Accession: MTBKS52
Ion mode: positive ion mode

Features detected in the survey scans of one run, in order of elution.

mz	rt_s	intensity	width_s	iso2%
102.015	277	1.3e1	4	-
347.167	278	5.3e1	3	-
111.983	278	1.3e1	3	-
156.969	278	7.1e0	3	-
579.188	278	1.2e1	3	-
112.012	279	1.3e1	6	-
233.084	279	4.6e1	4	-
543.181	280	3.2e1	5	-
369.115	280	1.8e1	3	-
112.957	280	1.2e1	6	-
175.078	280	1.1e1	3	-
324.134	280	1.9e1	5	-
437.980	280	1.3e1	3	-
741.173	281	7.6e0	5	-
117.962	281	6.3e0	3	-
165.054	282	4.6e1	4	-
360.150	282	3.0e1	4	-
303.055	282	2.1e1	4	-
112.015	282	1.6e1	7	-
110.017	282	1.2e1	14	-
584.227	283	1.7e1	2	-
578.146	283	1.4e1	8	-
112.019	284	1.4e1	4	-
158.002	284	3.0e1	9	-
102.091	284	1.0e1	17	-
100.508	285	8.1e0	5	-
831.235	285	3.7e1	3	-
450.109	285	3.3e1	3	-
129.999	285	1.0e1	5	-
128.952	286	4.1e1	12	-
655.180	286	2.7e1	4	-
145.925	286	1.4e1	3	-
344.262	287	1.7e1	3	-
115.965	287	1.3e1	8	-
626.284	287	1.1e1	3	-
141.959	288	4.9e1	13	-
467.234	288	7.1e0	3	-
577.148	288	4.1e1	11	-
186.956	288	3.3e1	12	-
143.957	288	9.1e0	5	-
100.508	289	1.0e1	5	-
624.271	290	2.5e1	4	-
111.985	290	2.3e1	6	-
112.958	290	1.0e1	10	-
207.065	290	3.4e1	3	-
394.195	290	9.1e0	3	-
843.192	291	8.1e0	6	-
678.078	291	4.4e1	3	-
428.064	291	3.7e1	3	-
816.209	291	2.1e1	2	-
854.125	292	5.4e1	4	-
1625.345	292	2.8e1	3	-
815.181	292	2.7e1	3	-
165.055	292	2.2e1	5	-
1627.318	292	1.0e1	3	-
795.110	292	3.6e1	3	-
374.998	292	3.0e1	4	-
1624.318	292	1.8e1	5	-
1543.430	292	1.3e1	3	-
169.976	293	1.2e1	4	-
251.177	293	7.9e0	5	-
798.165	293	3.2e1	5	-
624.284	293	2.4e1	7	-
769.197	293	1.3e1	4	-
139.987	293	8.1e0	7	-
648.063	294	3.5e1	5	-
813.174	294	2.9e1	4	-
1594.345	294	2.9e1	5	97
1541.390	294	2.6e1	4	-
914.119	294	1.4e1	4	-
100.512	294	7.1e0	2	-
649.087	294	4.1e1	4	-
413.062	294	2.6e1	6	-
1563.371	294	1.1e1	3	-
819.215	294	1.1e1	4	-
578.053	295	1.5e1	3	-
130.005	296	1.4e1	7	-
154.993	296	1.0e1	3	-
145.930	296	1.2e1	4	-
143.040	296	1.2e1	4	-
110.018	297	1.4e1	5	-
171.993	297	1.3e1	3	-
169.979	297	1.2e1	4	-
143.961	297	8.1e0	6	-
207.062	298	5.1e1	3	-
177.059	298	1.4e1	6	-
130.009	298	1.4e1	13	-
114.974	298	1.0e1	4	-
183.196	299	1.7e1	3	-
111.983	299	1.4e1	6	-
141.962	299	4.5e1	5	-
111.517	300	1.0e1	4	-
139.967	301	6.1e0	5	-
115.966	301	2.0e1	6	-
128.950	302	5.0e1	4	-
594.269	302	4.7e1	7	-
595.165	302	3.8e1	7	-
534.206	302	1.9e1	3	-
142.955	302	7.1e0	6	-
569.319	302	5.5e1	5	-
110.016	303	1.4e1	4	-
100.510	303	1.2e1	3	-
159.964	303	1.3e1	7	-
341.132	303	9.9e0	4	-
128.954	304	4.8e1	3	-
655.195	304	3.0e1	3	-
130.967	304	5.4e1	16	-
112.522	305	6.7e0	4	-
145.927	306	1.1e1	7	-
833.199	307	2.0e1	4	-
401.157	307	1.3e1	3	-
145.047	307	7.1e0	4	-
154.991	307	1.9e1	4	-
186.955	308	4.1e1	10	-
110.021	308	1.1e1	6	-
317.031	309	5.4e1	4	-
787.197	309	4.9e1	3	-
595.174	309	2.9e1	3	-
177.055	309	2.2e1	5	-
139.987	309	7.1e0	5	-
393.198	309	1.8e1	5	-
802.216	310	5.6e1	3	-
115.965	310	1.6e1	4	-
143.958	310	1.0e1	7	-
100.508	310	1.1e1	11	-
655.175	311	1.7e1	3	-
130.965	312	5.2e1	2	-
130.009	312	1.5e1	12	-
520.183	313	1.1e1	3	-
607.150	313	1.0e1	5	-
191.144	314	1.9e1	4	-
510.136	314	7.1e0	3	-
102.012	314	1.5e1	3	-
209.156	315	3.6e1	3	-
158.003	315	3.1e1	41	-
105.038	315	2.4e1	4	-
463.103	315	9.1e0	4	-
401.154	316	1.7e1	7	-
123.044	316	1.8e1	4	-
875.175	316	1.4e1	4	-
149.953	316	6.9e0	3	-
858.154	317	1.2e1	3	-
159.961	317	7.1e0	3	-
830.184	318	2.4e1	4	-
102.015	318	1.1e1	7	-
522.241	319	3.8e1	3	-
383.152	319	7.1e0	4	-
201.007	319	6.1e0	5	-
757.187	319	3.5e1	4	-
469.039	320	2.4e1	4	-
332.083	320	1.1e1	3	-
143.039	320	7.6e0	4	-
520.224	320	1.4e1	3	-
117.936	320	1.0e1	3	-
470.048	320	8.1e0	3	-
507.105	321	5.4e1	4	-
416.254	321	2.5e1	5	-
351.073	322	3.1e1	2	-
102.089	322	1.1e1	17	-
521.205	322	8.3e0	5	-
520.232	324	3.0e1	4	-
186.956	325	2.9e1	6	-
102.014	325	1.2e1	4	-
771.191	325	1.9e1	4	-
110.018	325	1.5e1	21	-
102.096	326	1.1e1	5	-
801.225	326	9.1e0	3	-
114.966	326	1.3e1	5	-
111.019	327	5.3e1	39	-
283.148	329	1.9e1	3	-
115.965	329	1.2e1	7	-
744.209	330	2.9e1	3	-
100.510	330	1.5e1	10	-
211.107	330	8.1e0	3	-
102.018	331	1.6e1	4	-
100.504	331	1.1e1	3	-
509.133	331	1.1e1	5	-
495.140	332	3.0e1	4	-
771.210	332	2.2e1	4	-
754.249	332	4.7e1	3	-
117.934	332	1.2e1	3	-
671.184	333	2.9e1	4	-
801.226	334	4.5e1	4	-
110.014	334	1.6e1	8	-
186.960	334	3.8e1	11	-
742.240	334	8.1e0	4	-
111.984	335	2.1e1	6	-
171.995	336	1.5e1	4	-
110.021	336	1.4e1	11	-
130.011	336	1.1e1	6	-
111.979	337	1.8e1	4	-
110.017	338	2.4e1	6	-
401.155	338	1.6e1	3	-
142.964	338	7.5e0	5	-
112.015	339	2.2e1	20	-
720.209	340	3.1e1	3	-
771.233	340	2.3e1	4	-
100.510	340	1.3e1	4	-
102.015	340	1.3e1	9	-
171.992	340	1.2e1	5	-
769.201	341	1.2e1	4	-
115.969	341	1.6e1	7	-
145.927	342	1.0e1	6	-
236.169	342	6.1e0	3	-
100.506	342	1.3e1	3	-
115.963	343	1.8e1	5	-
757.203	343	7.1e0	4	-
186.957	344	4.1e1	5	-
241.886	344	1.1e1	4	-
112.013	346	1.9e1	6	-
130.006	346	1.9e1	9	-
143.965	347	9.1e0	6	-
130.010	347	1.8e1	8	-
111.523	348	6.4e0	7	-
171.996	348	1.1e1	7	-
158.001	349	3.0e1	13	-
115.967	349	1.5e1	6	-
666.204	349	1.1e1	4	-
745.197	350	2.0e1	5	-
114.969	350	9.1e0	5	-
558.158	351	3.9e1	4	-
102.091	351	1.4e1	10	-
341.130	351	9.1e0	4	-
227.025	353	1.9e1	4	-
154.993	353	1.5e1	7	-
1551.262	353	1.2e1	5	-
100.509	354	1.5e1	11	-
219.100	354	6.1e0	5	-
169.975	355	1.4e1	6	-
1429.228	355	9.1e0	4	-
1287.674	356	9.1e0	5	-
112.016	356	2.7e1	11	-
358.144	357	4.2e1	4	-
145.932	357	1.4e1	6	-
358.140	357	4.4e1	4	-
159.961	357	1.2e1	6	-
115.967	358	2.2e1	16	-
186.957	358	3.7e1	8	-
1463.857	359	2.4e1	5	-
117.951	359	9.1e0	3	-
1292.108	359	7.1e0	4	-
111.984	359	2.3e1	9	-
139.989	359	1.3e1	3	-
1286.231	360	1.3e1	4	-
211.131	360	4.2e1	5	-
193.120	360	1.4e1	3	-
114.970	361	1.3e1	5	-
673.195	364	1.0e1	5	-
165.977	364	7.1e0	5	-
599.118	365	1.3e1	4	-
100.512	365	1.1e1	7	-
111.518	365	9.1e0	7	-
632.163	365	7.1e0	3	-
184.984	365	1.2e1	7	-
143.035	365	7.1e0	6	-
145.929	366	1.1e1	5	-
353.076	367	1.4e1	5	-
182.979	367	1.3e1	4	-
671.202	368	1.7e1	3	-
331.094	368	1.4e1	4	-
112.961	368	1.4e1	6	-
691.187	369	1.2e1	3	-
149.955	371	1.1e1	6	-
186.957	372	4.3e1	30	-
112.015	372	2.6e1	6	-
130.007	372	2.1e1	18	-
114.970	372	1.0e1	7	-
100.506	372	1.0e1	6	-
139.992	372	8.1e0	5	-
557.153	373	3.1e1	4	-
102.089	374	9.1e0	7	-
169.977	376	1.2e1	6	-
154.992	376	1.9e1	5	-
130.010	377	1.5e1	4	-
102.012	377	1.3e1	11	-
111.521	377	1.2e1	5	-
771.203	377	7.1e0	4	-
689.196	378	4.1e1	4	-
430.126	378	5.4e1	3	-
301.256	378	2.7e1	4	-
110.015	378	1.7e1	4	-
715.282	378	9.1e0	3	-
116.978	378	7.1e0	5	-
179.142	380	3.0e1	6	-
481.309	380	2.6e1	5	-
110.019	380	1.9e1	19	-
114.974	380	1.0e1	5	-
111.983	380	2.5e1	10	-
179.146	380	2.0e1	6	-
161.132	381	1.7e1	4	-
669.182	382	2.1e1	4	-
130.006	382	1.3e1	5	-
143.037	383	6.1e0	6	-
802.230	384	2.0e1	6	-
600.343	384	1.4e1	4	-
145.928	384	1.2e1	5	-
418.082	384	1.1e1	5	-
760.208	384	1.2e1	3	-
521.282	384	1.1e1	5	-
873.170	385	4.8e1	4	-
255.212	385	2.5e1	4	-
111.519	385	1.3e1	12	-
112.954	385	1.3e1	5	-
547.284	385	3.5e1	5	-
255.205	385	2.2e1	4	-
102.090	385	8.3e0	7	-
281.228	386	1.7e1	6	-
116.979	386	7.6e0	6	-
615.168	386	6.1e0	4	-
114.972	389	1.3e1	5	-
112.959	390	1.4e1	6	-
159.962	390	1.2e1	4	-
143.040	390	1.0e1	8	-
158.003	391	4.1e1	8	-
130.007	391	2.0e1	17	-
102.016	393	1.1e1	3	-
201.008	393	8.4e0	4	-
110.016	394	1.9e1	9	-
112.016	395	3.3e1	22	-
114.967	395	1.2e1	7	-
100.508	395	1.5e1	8	-
111.983	396	2.5e1	8	-
117.931	396	8.1e0	5	-
549.300	396	3.1e1	6	-
800.269	397	1.9e1	5	-
154.990	397	1.6e1	7	-
315.232	397	1.3e1	4	-
729.363	397	6.5e0	5	-
141.961	397	5.0e1	15	-
130.012	398	1.4e1	6	-
158.001	399	2.8e1	4	-
186.960	400	3.9e1	6	-
110.019	400	2.2e1	2	-
171.991	401	1.2e1	4	-
158.006	402	3.2e1	7	-
156.973	402	1.1e1	7	-
126.958	404	1.0e1	3	-
117.939	405	1.3e1	6	-
154.994	405	1.6e1	6	-
130.007	406	1.6e1	7	-
131.969	406	9.1e0	4	-
838.261	406	7.1e0	3	-
158.000	407	3.3e1	4	-
186.960	407	4.3e1	4	-
184.979	408	1.4e1	6	-
158.005	409	2.3e1	4	-
110.018	409	2.2e1	10	-
112.959	410	1.9e1	7	-
115.967	410	1.5e1	9	-
100.510	410	1.5e1	7	-
102.013	413	1.6e1	4	-
141.959	414	5.4e1	9	-
102.093	414	1.2e1	5	-
111.985	414	2.7e1	15	-
111.518	415	1.2e1	14	-
143.047	416	1.0e1	3	-
149.959	416	6.1e0	5	-
186.956	416	4.9e1	10	-
100.510	416	1.5e1	5	-
115.968	418	1.4e1	2	-
112.015	419	3.5e1	25	-
111.984	419	2.0e1	5	-
130.006	419	1.7e1	7	-
143.042	420	9.1e0	6	-
117.934	420	7.1e0	7	-
139.029	420	7.1e0	4	-
100.507	421	1.4e1	4	-
285.167	421	1.3e1	2	-
156.967	421	1.1e1	3	-
599.298	421	3.7e1	5	-
557.167	421	2.0e1	5	-
112.516	421	7.1e0	4	-
115.964	422	1.5e1	5	-
126.958	422	7.1e0	4	-
102.090	423	9.1e0	7	-
158.004	424	3.7e1	15	-
143.036	424	6.7e0	6	-
186.956	425	4.2e1	4	-
154.990	425	1.9e1	3	-
111.981	426	2.1e1	2	-
115.967	426	2.0e1	14	-
169.976	426	1.6e1	3	-
114.970	427	1.2e1	3	-
559.262	427	1.0e1	4	-
360.268	428	4.3e1	4	-
159.119	428	3.1e1	6	-
594.292	428	1.5e1	6	-
167.143	428	1.0e1	4	-
109.102	428	7.1e0	6	-
388.144	428	6.1e0	4	-
307.088	429	5.1e1	5	-
257.191	429	3.6e1	5	-
235.173	429	2.9e1	7	-
121.105	429	1.2e1	4	-
125.099	429	6.2e0	3	-
177.129	429	3.1e1	7	-
386.156	429	1.7e1	3	-
117.956	429	1.2e1	2	-
528.150	430	5.4e1	5	-
679.426	430	2.2e1	3	-
